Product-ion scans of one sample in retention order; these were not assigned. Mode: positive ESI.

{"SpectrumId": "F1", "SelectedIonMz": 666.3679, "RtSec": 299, "data": {"509.1831": 364, "565.2479": 458, "621.3077": 3816, "626.4133": 490, "643.2910": 6904, "643.4362": 312, "666.3669": 9999}}

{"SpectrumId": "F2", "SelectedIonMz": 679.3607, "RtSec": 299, "data": {"59.0625": 1918, "509.1813": 487, "565.2434": 462, "621.3080": 3425, "643.2912": 1811, "666.3674": 5776, "679.3622": 9999}}

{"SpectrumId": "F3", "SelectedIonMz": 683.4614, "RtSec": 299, "data": {"59.0628": 641, "621.3087": 1788, "623.3115": 532, "643.2896": 1286, "666.3660": 2522, "679.3602": 9999, "683.4613": 4660}}

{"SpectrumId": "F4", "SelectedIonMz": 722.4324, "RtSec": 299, "data": {"102.1276": 3137, "610.2713": 500, "621.3065": 1794, "622.3079": 505, "623.3146": 1152, "643.2943": 1826, "666.3743": 2531, "677.3624": 395, "679.3618": 9662, "683.4612": 6840, "722.4310": 9999}}

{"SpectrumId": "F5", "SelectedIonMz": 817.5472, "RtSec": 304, "data": {"163.1108": 494, "179.1057": 1299, "219.1734": 2888, "364.1859": 452, "470.2275": 1056, "526.2910": 967, "576.2679": 277, "582.3527": 568, "608.4648": 623, "632.3323": 1065, "688.3950": 3178, "744.4552": 1615, "800.5208": 1788, "817.5475": 9999}}

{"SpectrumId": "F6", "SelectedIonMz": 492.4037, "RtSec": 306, "data": {"102.1276": 4523, "307.1071": 618, "363.1718": 1266, "419.2324": 945, "475.2946": 1625, "485.3591": 9999, "492.4030": 1649}}

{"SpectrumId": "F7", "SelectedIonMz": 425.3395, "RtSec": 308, "data": {"149.0231": 1141, "275.1592": 526, "301.1422": 516, "413.2662": 9999, "419.3131": 1520, "425.3388": 4931}}

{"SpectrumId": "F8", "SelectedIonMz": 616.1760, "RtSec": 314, "data": {"184.0728": 1324, "557.1622": 511, "590.4556": 818, "608.4633": 9999, "616.1769": 4721}}

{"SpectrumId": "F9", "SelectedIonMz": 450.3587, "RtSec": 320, "data": {"59.0627": 9999, "60.0624": 670, "60.0864": 730, "101.0583": 541, "149.0208": 1725, "216.9803": 1090, "353.3431": 506, "450.3583": 3120}}

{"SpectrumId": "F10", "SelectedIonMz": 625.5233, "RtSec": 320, "data": {"203.1845": 449, "327.2022": 790, "339.2924": 868, "450.3423": 1455, "512.3467": 1510, "512.4143": 785, "512.4650": 9999, "625.5209": 7319}}

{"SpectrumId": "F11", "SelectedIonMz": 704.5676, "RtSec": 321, "data": {"184.0723": 3186, "185.0755": 888, "186.0773": 895, "187.0761": 219, "339.2914": 148, "512.4655": 156, "618.1844": 452, "625.5168": 522, "678.2070": 160, "678.5076": 1701, "678.5569": 150, "704.5659": 9999}}

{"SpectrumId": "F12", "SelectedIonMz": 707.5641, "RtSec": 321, "data": {"184.0725": 2445, "185.0761": 953, "186.0760": 627, "524.4990": 674, "625.5147": 349, "648.4917": 1936, "678.5023": 1433, "703.5700": 370, "704.5680": 8036, "707.5649": 9999}}

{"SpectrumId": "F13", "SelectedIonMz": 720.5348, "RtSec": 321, "data": {"184.0731": 1797, "185.0795": 407, "500.4822": 932, "518.4908": 1163, "524.4965": 1855, "540.4965": 906, "558.5085": 1261, "579.5270": 444, "621.3447": 2771, "648.4901": 3032, "678.5085": 815, "704.5678": 3879, "707.5660": 9999}}

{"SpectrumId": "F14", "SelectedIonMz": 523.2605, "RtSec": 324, "data": {"131.0846": 558, "159.0198": 639, "159.0798": 3899, "215.0830": 756, "253.1209": 539, "340.3565": 8612, "523.2597": 9999}}

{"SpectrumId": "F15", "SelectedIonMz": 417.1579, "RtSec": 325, "data": {"331.3304": 490, "349.3436": 1251, "362.3376": 423, "366.3709": 9999, "417.1576": 3012}}

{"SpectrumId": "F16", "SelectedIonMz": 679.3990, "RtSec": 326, "data": {"59.0621": 903, "119.0851": 499, "340.3567": 2553, "621.3456": 1052, "653.4385": 9999, "670.4659": 3091, "679.3967": 9696}}

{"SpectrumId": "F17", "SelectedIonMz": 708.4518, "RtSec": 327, "data": {"88.1125": 908, "184.0725": 4450, "621.3463": 792, "701.5568": 9999}}

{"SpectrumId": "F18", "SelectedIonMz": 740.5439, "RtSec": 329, "data": {"88.1125": 546, "184.0731": 6279, "689.5580": 9999, "740.5431": 6181}}

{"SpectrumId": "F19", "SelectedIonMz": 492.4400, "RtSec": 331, "data": {"102.1276": 3137, "141.1624": 487, "149.0230": 909, "165.0909": 1020, "363.1704": 1119, "391.2848": 1523, "413.2715": 550, "419.2359": 665, "429.3711": 9999, "436.3397": 1852, "447.3474": 3706, "475.3006": 1236, "478.3849": 3476, "492.4409": 7265}}

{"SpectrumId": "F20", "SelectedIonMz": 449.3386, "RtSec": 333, "data": {"59.0620": 2812, "149.0226": 9999, "167.0326": 607, "279.1555": 703, "391.2808": 1683, "449.3441": 1929}}

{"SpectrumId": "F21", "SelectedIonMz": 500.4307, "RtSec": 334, "data": {"216.1549": 637, "252.2685": 939, "264.2656": 7646, "282.2784": 1738, "283.1737": 705, "325.3073": 832, "429.3735": 5478, "447.3471": 1950, "464.3571": 796, "464.4438": 6972, "482.3840": 649, "482.4522": 1113, "483.3499": 812, "500.4297": 9999}}

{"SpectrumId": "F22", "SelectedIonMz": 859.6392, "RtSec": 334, "data": {"413.2636": 9999, "469.3285": 1396, "469.3603": 1344, "504.4376": 1482, "534.4527": 648}}

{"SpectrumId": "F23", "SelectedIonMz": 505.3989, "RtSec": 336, "data": {"59.0626": 9999, "153.0929": 686, "165.0919": 854, "191.1081": 1609, "193.1238": 925, "251.1651": 527, "307.2234": 1069, "391.3145": 1942, "409.3271": 1794, "427.3876": 458, "433.4370": 923, "451.2375": 942, "451.3696": 3466, "505.3984": 4292}}

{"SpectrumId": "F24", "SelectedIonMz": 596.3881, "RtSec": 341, "data": {"327.0762": 1024, "383.1400": 2697, "439.2024": 6952, "495.2660": 4790, "551.3265": 9999, "568.3506": 437, "596.3843": 3227}}

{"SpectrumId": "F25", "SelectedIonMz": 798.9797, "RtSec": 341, "data": {"184.0734": 2705, "391.2855": 627, "780.5533": 9999}}

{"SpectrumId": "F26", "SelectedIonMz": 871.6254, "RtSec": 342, "data": {"88.1127": 1424, "184.0732": 1311, "854.5676": 8319, "871.6148": 9999}}

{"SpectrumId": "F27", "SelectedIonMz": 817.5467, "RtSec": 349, "data": {"184.0726": 3134, "219.1738": 1859, "804.5514": 9999, "817.5443": 3481}}

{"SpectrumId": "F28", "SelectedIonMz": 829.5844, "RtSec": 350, "data": {"179.1054": 302, "184.0726": 1878, "219.1731": 1428, "688.4012": 153, "744.4608": 486, "756.5462": 159, "759.5598": 491, "770.4695": 154, "804.5505": 3420, "811.6627": 144, "817.5440": 3095, "829.5787": 9999}}

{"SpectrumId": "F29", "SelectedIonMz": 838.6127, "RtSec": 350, "data": {"184.0731": 4370, "780.5515": 6772, "830.5668": 9999, "838.6053": 1918}}

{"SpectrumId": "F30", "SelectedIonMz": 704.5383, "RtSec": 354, "data": {"184.0731": 9999, "185.0759": 2745, "686.5661": 597, "702.3217": 433}}

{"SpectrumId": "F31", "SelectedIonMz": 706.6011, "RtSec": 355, "data": {"184.0730": 9999, "185.0762": 3409, "186.0771": 2058, "704.5747": 934}}

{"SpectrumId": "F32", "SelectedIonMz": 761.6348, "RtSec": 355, "data": {"184.0726": 2624, "542.4875": 1705, "666.4807": 2362, "703.5731": 9999, "725.5546": 3757}}

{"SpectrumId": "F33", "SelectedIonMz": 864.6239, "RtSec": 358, "data": {"184.0724": 1023, "806.5681": 9999, "864.6192": 1842}}

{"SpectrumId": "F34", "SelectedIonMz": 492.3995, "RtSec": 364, "data": {"102.1281": 1972, "251.0466": 561, "307.1081": 868, "363.1721": 1203, "363.1943": 462, "369.3521": 9999, "369.3849": 660, "404.3898": 600, "404.4067": 594, "419.2305": 840, "475.1879": 894, "475.2984": 3147}}

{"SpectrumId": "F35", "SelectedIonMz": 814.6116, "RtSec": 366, "data": {"184.0728": 1261, "573.4826": 707, "595.4660": 3630, "719.4590": 2903, "756.5497": 2315, "778.5312": 9999}}

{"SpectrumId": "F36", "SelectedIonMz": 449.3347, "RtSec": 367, "data": {"59.0621": 9999, "449.3392": 1849}}

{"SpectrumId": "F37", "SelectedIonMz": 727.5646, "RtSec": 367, "data": {"184.0732": 4177, "681.4684": 521, "705.5863": 9999, "727.5655": 1992}}

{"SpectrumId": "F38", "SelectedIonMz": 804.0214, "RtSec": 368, "data": {"184.0726": 2259, "754.5308": 754, "770.5663": 9999}}

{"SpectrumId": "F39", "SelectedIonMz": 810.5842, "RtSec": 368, "data": {"184.0728": 1915, "185.0764": 691, "186.0771": 533, "187.0795": 90, "810.5840": 9999}}

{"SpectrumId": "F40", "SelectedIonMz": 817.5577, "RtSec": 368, "data": {"184.0729": 2352, "185.0760": 456, "645.4824": 610, "769.4750": 937, "806.5673": 6845, "807.5701": 1467, "809.5773": 1531, "810.5818": 9999}}

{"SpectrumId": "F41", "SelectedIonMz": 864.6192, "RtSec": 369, "data": {"184.0728": 1103, "806.5687": 9999, "856.5851": 752, "864.6213": 1477}}

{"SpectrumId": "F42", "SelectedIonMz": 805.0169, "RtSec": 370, "data": {"184.0723": 9999}}

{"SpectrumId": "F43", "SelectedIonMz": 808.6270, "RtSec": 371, "data": {"124.9996": 470, "184.0729": 9999, "185.0757": 4020, "186.0774": 1932, "805.9854": 1232}}

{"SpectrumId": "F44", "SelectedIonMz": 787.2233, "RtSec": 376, "data": {"124.9994": 522, "184.0723": 9999, "185.0757": 2076, "186.0767": 2164, "187.0807": 634, "758.5651": 646, "782.5660": 5068}}

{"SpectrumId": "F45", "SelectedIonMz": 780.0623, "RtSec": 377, "data": {"184.0723": 5659, "185.0753": 735, "579.5331": 5341, "597.4838": 1393, "623.5011": 8833, "721.4740": 1877, "758.5668": 6625, "759.5694": 9999, "760.5701": 4962, "764.5250": 4323}}

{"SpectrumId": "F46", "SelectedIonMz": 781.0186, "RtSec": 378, "data": {"146.9810": 1063, "184.0725": 8327, "185.0769": 529, "575.5004": 1306, "576.5035": 538, "579.5340": 576, "597.4825": 5479, "598.4863": 2143, "721.4766": 5813, "722.4756": 2483, "758.5664": 9357, "759.5694": 9999, "760.5752": 7310, "761.5770": 1601}}

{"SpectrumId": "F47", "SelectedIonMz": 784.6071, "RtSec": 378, "data": {"184.0730": 9999, "185.0759": 4287, "186.0773": 1820, "782.0577": 916}}

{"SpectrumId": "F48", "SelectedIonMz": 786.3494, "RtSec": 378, "data": {"184.0727": 9999, "185.0755": 3693, "186.0770": 2500, "187.0801": 407, "784.5714": 7329}}

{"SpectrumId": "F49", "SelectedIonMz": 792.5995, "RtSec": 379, "data": {"184.0725": 3586, "185.0751": 267, "186.0765": 206, "758.5653": 618, "759.5712": 726, "782.5645": 464, "783.5700": 997, "784.5733": 1018, "785.5797": 867, "786.5802": 4978, "792.5882": 9999}}

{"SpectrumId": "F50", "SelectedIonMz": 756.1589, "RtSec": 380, "data": {"124.9985": 406, "184.0728": 9999, "615.5237": 534}}

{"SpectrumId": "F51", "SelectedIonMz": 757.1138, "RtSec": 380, "data": {"184.0724": 9999, "755.5786": 800}}

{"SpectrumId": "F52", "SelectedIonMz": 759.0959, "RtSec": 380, "data": {"86.0975": 488, "124.9998": 1121, "184.0728": 9999, "184.9601": 618, "185.0748": 1770, "756.1404": 485, "757.1391": 598}}

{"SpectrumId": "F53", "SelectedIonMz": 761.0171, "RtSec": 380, "data": {"184.0733": 9999, "185.0762": 2700, "186.0774": 1133}}

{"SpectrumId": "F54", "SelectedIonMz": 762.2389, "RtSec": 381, "data": {"184.0728": 9999, "185.0759": 3979, "186.0770": 3194, "187.0798": 550, "760.5711": 4929}}

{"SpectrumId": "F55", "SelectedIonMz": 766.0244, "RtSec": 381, "data": {"184.0727": 1529, "185.0757": 575, "186.0766": 501, "579.5325": 2368, "580.5335": 4575, "581.5399": 1557, "624.5036": 2612, "625.5086": 1874, "761.5763": 2788, "762.5797": 9999}}

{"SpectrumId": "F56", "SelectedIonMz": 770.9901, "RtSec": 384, "data": {"184.0722": 1543, "579.5321": 7289, "580.5374": 2549, "581.5391": 9999, "582.5432": 1821, "753.5509": 552, "758.5681": 823, "759.5708": 1025, "760.5746": 666}}

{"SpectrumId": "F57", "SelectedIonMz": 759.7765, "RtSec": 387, "data": {"124.9995": 625, "184.0727": 9999, "184.9601": 531, "185.0752": 3413, "757.1388": 1367}}

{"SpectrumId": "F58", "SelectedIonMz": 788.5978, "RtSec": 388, "data": {"184.0727": 2221, "185.0759": 412, "186.0769": 388, "784.5819": 1207, "788.5976": 9999}}

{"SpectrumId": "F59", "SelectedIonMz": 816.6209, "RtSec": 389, "data": {"184.0725": 1866, "675.5324": 428, "758.5679": 9999, "788.5987": 2036, "808.5833": 665}}

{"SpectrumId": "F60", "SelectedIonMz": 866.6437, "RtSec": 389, "data": {"184.0723": 1352, "758.5670": 1647, "808.5825": 9999, "816.6041": 459, "866.6344": 2385}}

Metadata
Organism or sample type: Mus musculus
This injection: time: 10 months; material: plasma; treatment: maternal Western high-fat diet, no BPA
Dataset: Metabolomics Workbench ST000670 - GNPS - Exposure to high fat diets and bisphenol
